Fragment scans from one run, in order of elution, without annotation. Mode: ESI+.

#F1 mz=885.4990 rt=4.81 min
[
[885.497, 21]
[438.187, 44]
[302.171, 4]
[282.181, 23]
[265.155, 10]
[211.108, 4]
[194.081, 100]
[137.023, 17]
]

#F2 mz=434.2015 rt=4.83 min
[
[434.202, 41]
[388.198, 100]
[342.193, 43]
[324.182, 3]
[321.146, 4]
[320.135, 36]
[275.114, 6]
[274.130, 67]
[257.104, 4]
[256.119, 6]
[231.124, 9]
[207.051, 10]
[206.068, 21]
[164.046, 5]
[86.097, 3]
]

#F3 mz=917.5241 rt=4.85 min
[
[917.526, 18]
[438.187, 49]
[324.192, 4]
[302.171, 4]
[282.181, 25]
[265.155, 10]
[211.109, 5]
[194.082, 100]
[137.024, 20]
[120.081, 4]
[86.097, 5]
]

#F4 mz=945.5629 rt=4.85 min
[
[945.555, 18]
[438.188, 41]
[302.171, 4]
[282.181, 20]
[265.154, 9]
[211.109, 6]
[194.081, 100]
[137.023, 17]
[86.097, 4]
]

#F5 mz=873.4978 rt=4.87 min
[
[873.498, 24]
[438.188, 43]
[324.193, 3]
[302.172, 4]
[282.181, 23]
[265.155, 9]
[211.108, 4]
[194.081, 100]
[137.024, 17]
]

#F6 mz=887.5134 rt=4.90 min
[
[887.513, 21]
[438.187, 43]
[302.171, 4]
[282.181, 23]
[265.155, 10]
[211.108, 4]
[194.081, 100]
[137.023, 18]
]

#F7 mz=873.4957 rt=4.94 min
[
[873.498, 22]
[438.188, 45]
[324.192, 3]
[302.171, 4]
[282.181, 22]
[265.155, 9]
[211.108, 5]
[194.081, 100]
[137.023, 17]
]

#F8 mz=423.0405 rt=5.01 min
[
[382.014, 9]
[354.019, 6]
[336.008, 10]
[308.013, 11]
[277.003, 7]
[271.998, 7]
[264.023, 5]
[253.987, 100]
[236.028, 13]
[235.977, 24]
[205.966, 28]
[183.982, 5]
[182.003, 6]
[181.966, 6]
[165.971, 8]
[163.992, 7]
[149.976, 5]
[118.042, 40]
]

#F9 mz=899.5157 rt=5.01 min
[
[899.513, 21]
[438.187, 45]
[324.192, 3]
[302.171, 4]
[282.181, 22]
[265.155, 9]
[211.108, 4]
[194.081, 100]
[137.023, 17]
]

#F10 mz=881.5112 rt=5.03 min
[
[881.503, 61]
[745.481, 13]
[552.418, 4]
[486.283, 6]
[378.167, 4]
[324.192, 5]
[261.911, 3]
[238.218, 6]
[194.081, 100]
[188.177, 3]
[137.024, 26]
[129.102, 3]
[120.081, 4]
[86.097, 7]
[84.082, 4]
]

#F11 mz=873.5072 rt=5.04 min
[
[873.499, 27]
[438.188, 49]
[436.319, 3]
[366.203, 3]
[302.171, 4]
[285.145, 3]
[282.181, 25]
[265.155, 9]
[211.108, 4]
[194.081, 100]
[137.023, 19]
]

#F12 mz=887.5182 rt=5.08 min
[
[887.513, 23]
[438.188, 45]
[302.172, 3]
[282.181, 21]
[265.154, 10]
[211.108, 5]
[194.081, 100]
[137.023, 18]
]

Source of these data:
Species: Alteromonas
Mass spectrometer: Q Exactive
Extract: PPL SPE, acidified to pH 2
Genotype: wild type
Medium: iron-free medium
Dataset: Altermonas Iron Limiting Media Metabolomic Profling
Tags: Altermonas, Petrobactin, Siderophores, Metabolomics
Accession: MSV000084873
